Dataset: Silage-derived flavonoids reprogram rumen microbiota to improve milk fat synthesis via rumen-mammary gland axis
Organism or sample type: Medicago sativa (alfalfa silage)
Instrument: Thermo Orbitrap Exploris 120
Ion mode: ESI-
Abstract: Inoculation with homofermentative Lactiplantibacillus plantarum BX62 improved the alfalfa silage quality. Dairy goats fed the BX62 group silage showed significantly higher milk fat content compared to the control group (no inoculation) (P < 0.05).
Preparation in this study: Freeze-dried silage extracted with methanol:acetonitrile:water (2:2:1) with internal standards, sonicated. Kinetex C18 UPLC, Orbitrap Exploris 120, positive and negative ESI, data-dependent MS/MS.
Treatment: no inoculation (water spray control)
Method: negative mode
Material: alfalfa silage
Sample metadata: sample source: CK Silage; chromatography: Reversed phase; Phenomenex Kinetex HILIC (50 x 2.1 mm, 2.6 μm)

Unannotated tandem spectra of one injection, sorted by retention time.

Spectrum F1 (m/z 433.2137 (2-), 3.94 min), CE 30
{"data": {"748.394": 4,"747.392": 10,"706.388": 5,"705.383": 13,"643.382": 4,"602.376": 4,"601.372": 10,"585.339": 7,"544.334": 8,"543.330": 32,"484.313": 29,"483.309": 100,"481.332": 4,"440.323": 25,"439.320": 89,"438.310": 5,"433.213": 18,"381.208": 6,"323.097": 5,"271.663": 4,"271.162": 14,"221.066": 10,"203.055": 3,"161.045": 13,"143.035": 4,"119.035": 8,"113.024": 15,"101.024": 42}}

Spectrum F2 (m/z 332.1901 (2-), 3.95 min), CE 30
{"data": {"603.352": 4,"533.309": 4,"489.354": 5,"457.331": 6,"332.191": 100,"330.235": 5,"329.231": 24,"322.177": 8,"317.181": 5,"316.679": 28,"316.177": 80,"314.241": 7,"313.236": 31,"308.181": 4,"301.674": 7,"301.172": 24,"201.140": 5,"171.102": 9,"129.092": 6,"113.024": 6,"85.029": 8,"75.008": 6}}

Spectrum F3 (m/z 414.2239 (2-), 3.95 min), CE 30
{"data": {"742.408": 3,"741.404": 7,"653.422": 2,"644.296": 3,"643.294": 8,"414.223": 100,"405.217": 2,"396.715": 1,"396.214": 3,"353.230": 1,"352.060": 2,"351.055": 12,"329.231": 2,"327.203": 2,"321.144": 1,"275.200": 1,"193.034": 5,"183.138": 1,"175.024": 2,"169.123": 3,"157.013": 1,"137.024": 9,"117.018": 1,"113.024": 7,"100.933": 2,"99.008": 2,"87.045": 17,"87.008": 1}}

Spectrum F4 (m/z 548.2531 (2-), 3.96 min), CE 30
{"data": {"972.482": 6,"971.480": 9,"954.472": 3,"953.475": 4,"646.365": 7,"645.361": 14,"602.372": 4,"601.370": 9,"569.345": 3,"488.342": 3,"487.340": 9,"486.240": 16,"485.738": 61,"485.237": 100,"476.732": 3,"476.230": 3,"469.330": 5,"412.209": 3,"381.207": 3,"205.071": 6,"163.060": 3,"143.034": 9,"125.024": 11}}

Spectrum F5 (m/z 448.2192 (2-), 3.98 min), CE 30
{"data": {"812.448": 6,"811.444": 15,"404.212": 5,"389.232": 15,"349.272": 7,"328.219": 3,"327.217": 10,"327.055": 15,"326.062": 37,"325.058": 100,"309.205": 3,"303.216": 10,"291.232": 14,"289.216": 8,"285.039": 11,"256.996": 8,"254.174": 3,"241.002": 4,"163.039": 10,"157.086": 4,"145.029": 50,"139.076": 5,"138.028": 4,"137.024": 43,"136.016": 3,"121.029": 14,"119.050": 3,"96.960": 39}}

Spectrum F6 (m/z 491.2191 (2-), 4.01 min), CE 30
{"data": {"882.416": 6,"881.415": 14,"839.404": 7,"794.401": 15,"793.397": 36,"631.346": 7,"613.335": 6,"569.343": 5,"491.216": 100,"471.238": 4,"470.230": 10,"469.726": 38,"469.224": 72,"455.310": 5,"439.320": 14,"403.319": 12,"396.195": 8,"359.278": 10,"358.267": 4,"338.673": 15,"338.172": 42,"205.071": 6,"193.034": 17,"181.050": 9,"161.023": 7,"131.034": 5,"113.024": 18,"111.081": 4}}

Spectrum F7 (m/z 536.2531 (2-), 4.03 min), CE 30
{"data": {"971.484": 4,"955.476": 4,"954.474": 18,"953.470": 38,"891.471": 3,"671.372": 5,"645.359": 5,"627.362": 3,"601.369": 3,"536.252": 100,"520.741": 2,"520.239": 5,"513.359": 3,"499.246": 11,"498.746": 46,"498.245": 99,"489.239": 4,"487.342": 2,"485.739": 9,"485.237": 22,"469.328": 3,"205.071": 8,"163.060": 4,"143.034": 5,"131.035": 3,"119.035": 2,"115.040": 2,"113.024": 8}}

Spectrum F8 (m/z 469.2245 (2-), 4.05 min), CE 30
{"data": {"811.408": 1,"713.380": 1,"644.350": 3,"643.346": 9,"617.366": 1,"600.359": 4,"599.356": 10,"567.330": 3,"486.328": 2,"485.325": 9,"469.224": 100,"467.315": 5,"460.720": 1,"460.220": 3,"438.224": 1,"437.305": 1,"396.192": 2,"330.675": 1,"330.175": 3,"321.169": 1,"205.071": 4,"163.060": 1,"143.034": 2,"131.034": 3,"115.040": 2,"113.024": 4,"101.024": 2,"99.008": 2}}

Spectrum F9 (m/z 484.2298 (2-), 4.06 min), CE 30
{"data": {"743.403": 1,"645.358": 1,"644.349": 4,"643.345": 12,"617.366": 2,"600.358": 5,"599.356": 13,"568.333": 1,"567.329": 4,"486.328": 2,"484.228": 100,"475.726": 2,"475.223": 4,"468.318": 2,"467.316": 6,"453.227": 1,"437.303": 2,"411.200": 3,"380.200": 1,"205.071": 5,"163.061": 3,"143.034": 3,"139.003": 1,"131.035": 2,"119.035": 2,"115.039": 2,"113.024": 5,"101.024": 6}}

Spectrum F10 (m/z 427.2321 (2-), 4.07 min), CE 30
{"data": {"812.452": 14,"811.444": 15,"796.457": 35,"795.450": 82,"367.163": 29,"355.205": 13,"329.233": 10,"329.066": 12,"327.217": 54,"314.043": 8,"313.238": 8,"309.207": 31,"295.154": 11,"291.196": 13,"269.044": 15,"268.037": 9,"251.164": 10,"171.101": 22,"134.047": 22,"130.087": 21,"117.019": 9,"116.928": 10,"116.071": 76,"115.004": 10,"113.024": 16,"100.933": 100,"99.008": 17,"96.960": 14}}

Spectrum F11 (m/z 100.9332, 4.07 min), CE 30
{"data": {"100.933": 100,"73.029": 11,"59.014": 4,"57.034": 3,"55.019": 2}}

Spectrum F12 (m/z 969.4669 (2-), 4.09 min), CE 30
{"data": {"971.459": 1,"969.465": 100,"952.456": 1,"951.454": 2,"925.478": 1,"908.467": 3,"907.465": 9,"779.421": 1,"762.406": 1,"761.407": 3,"743.395": 1,"644.349": 2,"643.345": 10,"617.364": 1,"600.358": 1,"599.356": 4,"567.330": 2,"485.325": 2,"467.315": 1,"205.071": 1,"163.061": 1,"157.014": 1}}

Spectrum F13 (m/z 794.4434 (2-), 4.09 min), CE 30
{"data": {"732.404": 2,"644.348": 7,"643.345": 7,"600.359": 4,"599.356": 5,"486.329": 3,"485.732": 2,"485.324": 5,"485.232": 17,"484.730": 55,"484.229": 100,"475.224": 2,"467.315": 3,"205.071": 2}}

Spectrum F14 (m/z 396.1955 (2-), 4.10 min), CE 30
{"data": {"666.353": 1,"665.351": 2,"644.350": 3,"643.347": 8,"617.364": 2,"600.359": 3,"599.356": 8,"568.332": 1,"567.332": 4,"527.335": 1,"486.329": 3,"485.325": 10,"468.321": 1,"467.315": 4,"437.305": 1,"396.195": 100,"330.676": 1,"330.174": 3,"321.671": 1,"321.170": 2,"313.236": 1,"255.159": 1,"131.035": 1,"113.024": 3,"101.024": 2,"99.008": 2,"89.024": 5,"85.029": 8}}

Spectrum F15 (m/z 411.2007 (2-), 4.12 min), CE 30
{"data": {"696.367": 1,"695.364": 2,"644.349": 4,"643.346": 11,"617.367": 2,"600.360": 3,"599.356": 8,"568.333": 2,"567.330": 5,"486.328": 2,"485.325": 8,"483.309": 1,"468.318": 1,"467.315": 5,"437.304": 2,"411.200": 100,"368.243": 2,"321.169": 1,"311.221": 1,"157.013": 1,"139.003": 1,"119.035": 3,"116.071": 1,"113.024": 5,"101.024": 6,"99.008": 3,"95.013": 1,"89.024": 5}}

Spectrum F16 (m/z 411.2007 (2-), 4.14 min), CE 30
{"data": {"741.398": 3,"740.393": 4,"645.354": 3,"644.293": 3,"643.294": 8,"601.369": 2,"414.217": 10,"413.717": 42,"413.214": 100,"413.149": 6,"412.705": 20,"404.212": 4,"368.243": 3,"351.055": 11,"313.237": 4,"193.034": 5,"191.018": 4,"139.112": 3,"113.024": 8,"101.061": 2,"101.024": 3,"99.008": 5,"89.024": 2}}

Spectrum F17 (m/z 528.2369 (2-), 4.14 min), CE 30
{"data": {"941.506": 2,"646.365": 8,"645.362": 23,"602.375": 4,"601.371": 11,"569.346": 5,"519.247": 4,"507.244": 11,"506.743": 52,"506.242": 100,"488.347": 3,"487.341": 11,"486.242": 6,"485.738": 10,"485.237": 20,"476.732": 6,"476.230": 13,"469.330": 5,"454.740": 4,"454.236": 9,"439.318": 2,"412.711": 2,"412.210": 6,"381.212": 3,"247.082": 2,"205.071": 5,"139.003": 2,"113.024": 6}}

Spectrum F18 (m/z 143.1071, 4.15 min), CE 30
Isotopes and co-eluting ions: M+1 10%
{"data": {"143.136": 1,"143.130": 1,"143.107": 100,"143.077": 1,"143.070": 1}}

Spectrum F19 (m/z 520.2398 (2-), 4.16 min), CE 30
{"data": {"957.499": 10,"956.485": 14,"955.485": 40,"939.482": 8,"938.488": 9,"937.475": 15,"923.434": 11,"851.451": 13,"811.441": 7,"810.429": 13,"809.430": 27,"761.373": 8,"503.302": 8,"498.749": 9,"498.246": 12,"478.243": 10,"477.741": 40,"477.239": 100,"470.250": 15,"439.320": 36,"399.091": 12,"374.615": 6,"359.177": 28,"235.044": 7,"153.019": 9,"152.011": 9,"131.034": 9,"113.024": 27}}

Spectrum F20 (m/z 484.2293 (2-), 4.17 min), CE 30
{"data": {"909.482": 4,"908.471": 5,"907.469": 5,"781.432": 6,"780.421": 7,"779.419": 9,"645.362": 2,"644.350": 5,"643.346": 15,"600.357": 4,"599.355": 12,"567.328": 4,"484.229": 100,"475.224": 4,"467.314": 7,"463.241": 7,"462.736": 9,"462.234": 8,"411.201": 3,"380.200": 2,"309.208": 2,"205.071": 6,"163.060": 4,"143.034": 3,"131.035": 3,"130.087": 2,"113.024": 9,"101.024": 9}}

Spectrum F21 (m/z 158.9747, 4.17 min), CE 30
{"data": {"158.975": 3,"116.928": 2,"101.933": 6,"100.933": 100}}

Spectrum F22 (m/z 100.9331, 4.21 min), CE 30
{"data": {"100.933": 100,"73.029": 7,"59.014": 3,"57.034": 2,"55.019": 1}}

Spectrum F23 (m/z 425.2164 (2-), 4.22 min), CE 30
{"data": {"810.430": 29,"809.429": 70,"793.425": 10,"792.422": 35,"791.418": 76,"439.319": 20,"405.212": 9,"404.712": 29,"404.211": 66,"382.257": 8,"377.268": 11,"353.189": 40,"335.223": 8,"311.221": 13,"275.200": 16,"256.996": 30,"225.092": 10,"213.149": 19,"211.133": 42,"195.138": 22,"183.139": 9,"130.087": 71,"115.003": 10,"113.024": 24,"101.024": 13,"99.008": 8,"96.960": 100,"89.024": 36}}

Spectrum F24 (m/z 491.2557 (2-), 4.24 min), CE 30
{"data": {"942.515": 3,"941.508": 6,"839.465": 7,"838.463": 34,"837.459": 81,"819.449": 6,"795.450": 7,"676.410": 7,"675.408": 19,"645.364": 3,"601.375": 3,"491.254": 100,"487.340": 3,"470.737": 3,"470.234": 10,"458.334": 9,"439.319": 8,"434.334": 7,"433.330": 61,"418.225": 8,"405.336": 3,"291.232": 13,"157.013": 3,"145.050": 4,"141.092": 15,"127.112": 3,"123.081": 7,"113.024": 17}}

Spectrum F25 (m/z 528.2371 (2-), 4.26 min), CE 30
{"data": {"942.512": 4,"646.365": 7,"645.362": 19,"601.370": 13,"569.347": 5,"519.250": 7,"507.247": 18,"506.744": 56,"506.242": 100,"505.738": 7,"505.229": 7,"487.342": 13,"486.742": 9,"486.245": 17,"485.738": 11,"485.238": 17,"476.233": 17,"470.230": 4,"469.334": 5,"454.235": 11,"449.273": 39,"447.258": 5,"412.207": 6,"390.040": 5,"389.036": 13,"381.210": 5,"113.024": 12,"111.009": 4}}

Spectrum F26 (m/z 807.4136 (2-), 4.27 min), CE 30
{"data": {"955.484": 1,"954.473": 1,"953.470": 2,"941.508": 2,"807.413": 100,"675.334": 2,"662.359": 1,"661.356": 4,"627.350": 2,"469.331": 1,"161.045": 1,"157.013": 1}}

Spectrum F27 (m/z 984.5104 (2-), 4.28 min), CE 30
{"data": {"1029.512": 3,"1028.510": 12,"1027.506": 29,"1013.499": 3,"984.515": 100,"966.508": 2,"965.507": 3,"945.518": 4,"943.510": 5,"942.509": 36,"941.506": 87,"940.498": 4,"939.491": 5,"923.494": 3,"912.501": 2,"911.495": 5,"880.478": 3,"879.481": 3,"661.355": 2,"657.396": 3,"615.385": 2,"499.379": 2,"247.081": 2,"205.071": 10,"163.060": 6,"161.045": 2,"157.013": 3}}

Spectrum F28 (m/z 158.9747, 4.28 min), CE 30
{"data": {"158.975": 3,"101.933": 6,"100.933": 100}}

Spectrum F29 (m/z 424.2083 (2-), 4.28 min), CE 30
{"data": {"809.429": 13,"791.415": 13,"748.399": 17,"747.394": 37,"706.388": 9,"705.382": 22,"643.382": 16,"543.330": 25,"484.313": 31,"483.309": 100,"440.323": 25,"439.319": 98,"438.311": 10,"404.211": 10,"380.084": 27,"379.080": 18,"362.073": 12,"361.072": 9,"309.206": 8,"271.663": 28,"271.162": 92,"256.996": 8,"130.087": 31,"115.003": 8,"113.024": 9,"101.024": 33,"99.045": 42,"96.960": 34}}

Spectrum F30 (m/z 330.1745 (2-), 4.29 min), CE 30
{"data": {"533.311": 2,"513.320": 1,"487.332": 1,"486.328": 10,"485.325": 32,"441.334": 2,"330.175": 100,"321.168": 1,"316.022": 1,"315.045": 2,"314.042": 2,"299.017": 1,"157.014": 2,"153.091": 1,"129.019": 1,"116.011": 5,"113.024": 7,"99.008": 1,"95.014": 1,"87.008": 1,"85.029": 13,"83.014": 1,"75.008": 13,"71.013": 1}}

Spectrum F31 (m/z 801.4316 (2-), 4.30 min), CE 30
{"data": {"943.513": 7,"942.509": 36,"941.506": 78,"663.363": 4,"662.359": 34,"661.356": 100,"485.325": 5}}

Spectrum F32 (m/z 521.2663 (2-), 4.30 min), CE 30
{"data": {"968.526": 3,"967.523": 6,"797.452": 2,"796.454": 10,"795.450": 24,"717.413": 2,"673.429": 1,"634.394": 2,"633.397": 5,"559.399": 1,"541.386": 1,"521.264": 100,"512.258": 3,"471.251": 2,"470.751": 9,"470.249": 19,"439.316": 2,"397.721": 1,"397.219": 3,"359.678": 1,"359.177": 2,"205.071": 4,"163.060": 2,"161.044": 1,"145.050": 1,"143.034": 2,"119.034": 1,"113.024": 8}}

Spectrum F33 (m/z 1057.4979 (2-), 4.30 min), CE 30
{"data": {"1131.500": 2,"1130.505": 15,"1129.502": 34,"1087.489": 4,"1057.510": 3,"1014.493": 30,"1013.489": 100,"1012.481": 7,"971.479": 5,"943.514": 6,"942.509": 34,"941.506": 82,"910.480": 4,"909.480": 13,"763.424": 4,"646.367": 2,"645.361": 9,"601.371": 3,"487.342": 2,"439.319": 6,"367.086": 2,"205.071": 3,"157.013": 4}}

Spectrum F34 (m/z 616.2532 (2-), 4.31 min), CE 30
{"data": {"1129.497": 8,"1040.478": 6,"923.410": 7,"852.404": 27,"851.402": 68,"658.363": 14,"657.359": 31,"616.261": 7,"587.359": 8,"572.309": 6,"564.753": 13,"564.249": 34,"513.355": 17,"501.317": 7,"440.324": 18,"439.319": 66,"425.700": 46,"425.198": 100,"404.194": 6,"320.163": 15,"250.157": 6,"247.083": 11,"219.077": 5,"205.072": 6,"163.060": 21,"157.014": 9,"143.034": 7,"131.035": 31}}

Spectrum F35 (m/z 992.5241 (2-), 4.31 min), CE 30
{"data": {"1045.544": 7,"1044.540": 38,"1043.537": 82,"981.538": 3,"967.525": 2,"943.511": 7,"942.509": 42,"941.506": 100,"933.477": 2,"911.495": 3,"717.419": 2,"615.387": 2,"205.071": 5,"163.060": 4}}

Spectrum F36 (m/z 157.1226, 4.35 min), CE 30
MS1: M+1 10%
{"data": {"157.123": 100,"98.939": 1}}

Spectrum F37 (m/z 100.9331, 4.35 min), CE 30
{"data": {"100.933": 100,"73.029": 7,"59.014": 3,"57.034": 2,"55.019": 1}}

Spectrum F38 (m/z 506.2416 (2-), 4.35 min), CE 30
{"data": {"909.483": 5,"765.441": 7,"646.366": 10,"645.362": 28,"602.376": 8,"601.371": 27,"569.345": 7,"506.244": 100,"488.343": 5,"487.341": 19,"486.243": 7,"485.739": 21,"485.237": 44,"476.733": 7,"476.232": 12,"470.246": 5,"469.330": 9,"455.242": 4,"454.737": 12,"454.237": 26,"439.318": 5,"412.711": 4,"412.208": 7,"381.208": 10,"205.071": 8,"163.060": 4,"143.035": 4,"113.024": 13}}

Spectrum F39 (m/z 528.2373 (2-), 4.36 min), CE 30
{"data": {"719.362": 10,"645.358": 14,"601.373": 12,"510.226": 9,"507.248": 12,"506.743": 55,"506.330": 7,"506.242": 100,"492.267": 8,"491.262": 20,"487.343": 9,"486.244": 7,"485.740": 9,"485.236": 26,"476.228": 8,"449.276": 17,"446.223": 8,"440.323": 16,"439.320": 64,"389.038": 13,"381.208": 7,"359.178": 23,"247.081": 8,"205.072": 7,"163.061": 8,"153.019": 7,"131.035": 12,"113.024": 54}}

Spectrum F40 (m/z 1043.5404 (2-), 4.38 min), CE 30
{"data": {"1043.537": 100,"1025.525": 2,"1000.514": 13,"999.509": 48,"998.500": 13,"981.535": 3,"967.522": 3,"957.498": 1,"941.506": 1,"835.479": 1,"717.418": 3,"673.428": 1,"559.399": 1,"247.081": 1,"205.071": 4,"163.060": 2,"157.013": 1}}

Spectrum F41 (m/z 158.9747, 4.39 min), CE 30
{"data": {"158.975": 3,"101.933": 6,"100.933": 100}}

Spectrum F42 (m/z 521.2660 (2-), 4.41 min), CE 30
{"data": {"968.516": 2,"967.520": 5,"957.502": 1,"796.452": 8,"795.450": 19,"777.441": 2,"717.418": 2,"634.399": 1,"633.400": 4,"559.397": 1,"521.265": 100,"512.762": 2,"512.262": 3,"499.755": 2,"499.252": 2,"478.749": 4,"478.248": 4,"471.251": 2,"470.751": 9,"470.250": 20,"397.721": 2,"397.220": 3,"367.247": 2,"205.071": 3,"163.061": 2,"157.013": 1,"143.034": 3,"113.024": 5}}

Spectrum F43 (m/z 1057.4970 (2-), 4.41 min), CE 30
{"data": {"1131.506": 4,"1130.506": 13,"1129.503": 20,"1087.498": 3,"1057.504": 4,"1014.494": 53,"1013.491": 100,"972.485": 2,"971.479": 5,"953.470": 2,"943.513": 8,"942.510": 30,"941.507": 60,"910.485": 7,"909.480": 14,"763.423": 4,"646.363": 4,"645.361": 11,"601.370": 4,"487.340": 3,"439.320": 5,"205.071": 3,"157.014": 3}}

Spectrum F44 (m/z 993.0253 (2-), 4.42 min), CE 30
{"data": {"1045.543": 13,"1044.540": 46,"1043.537": 83,"981.539": 2,"944.516": 2,"943.512": 15,"942.509": 54,"941.506": 100,"717.418": 2,"205.071": 5,"163.061": 3}}

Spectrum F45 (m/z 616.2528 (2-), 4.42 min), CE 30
{"data": {"852.411": 25,"851.404": 83,"658.366": 14,"657.357": 27,"616.262": 13,"599.398": 12,"564.749": 12,"564.246": 32,"501.323": 10,"440.324": 19,"439.320": 74,"426.201": 11,"425.700": 47,"425.198": 100,"327.216": 14,"320.162": 17,"309.205": 23,"307.190": 17,"305.174": 14,"291.196": 11,"289.180": 12,"235.134": 15,"211.133": 12,"185.119": 12,"171.103": 9,"163.061": 28,"157.014": 12,"131.034": 32}}

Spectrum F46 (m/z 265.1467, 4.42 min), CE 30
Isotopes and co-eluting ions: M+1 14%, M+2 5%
{"data": {"265.147": 100,"96.960": 26}}

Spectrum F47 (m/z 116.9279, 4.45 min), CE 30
{"data": {"116.928": 100,"99.925": 4,"99.008": 3,"74.025": 1,"73.029": 29}}

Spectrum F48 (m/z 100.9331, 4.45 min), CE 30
{"data": {"100.933": 100,"73.029": 3,"59.014": 1,"57.034": 1}}

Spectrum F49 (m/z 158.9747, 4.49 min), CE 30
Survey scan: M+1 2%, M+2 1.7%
{"data": {"158.975": 4,"101.933": 6,"100.933": 100}}

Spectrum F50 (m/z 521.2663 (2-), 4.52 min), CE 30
{"data": {"968.532": 3,"967.519": 7,"797.458": 3,"796.453": 14,"795.450": 35,"777.439": 3,"717.413": 3,"634.394": 2,"633.397": 9,"615.386": 2,"559.399": 2,"521.265": 100,"512.260": 3,"478.750": 2,"471.252": 3,"470.751": 14,"470.250": 24,"433.254": 3,"397.220": 4,"393.261": 2,"291.195": 2,"227.127": 3,"211.134": 2,"205.071": 4,"163.061": 3,"157.014": 2,"143.034": 3,"113.024": 8}}

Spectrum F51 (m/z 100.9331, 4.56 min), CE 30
{"data": {"100.933": 100,"73.029": 4,"59.014": 1,"57.034": 1}}
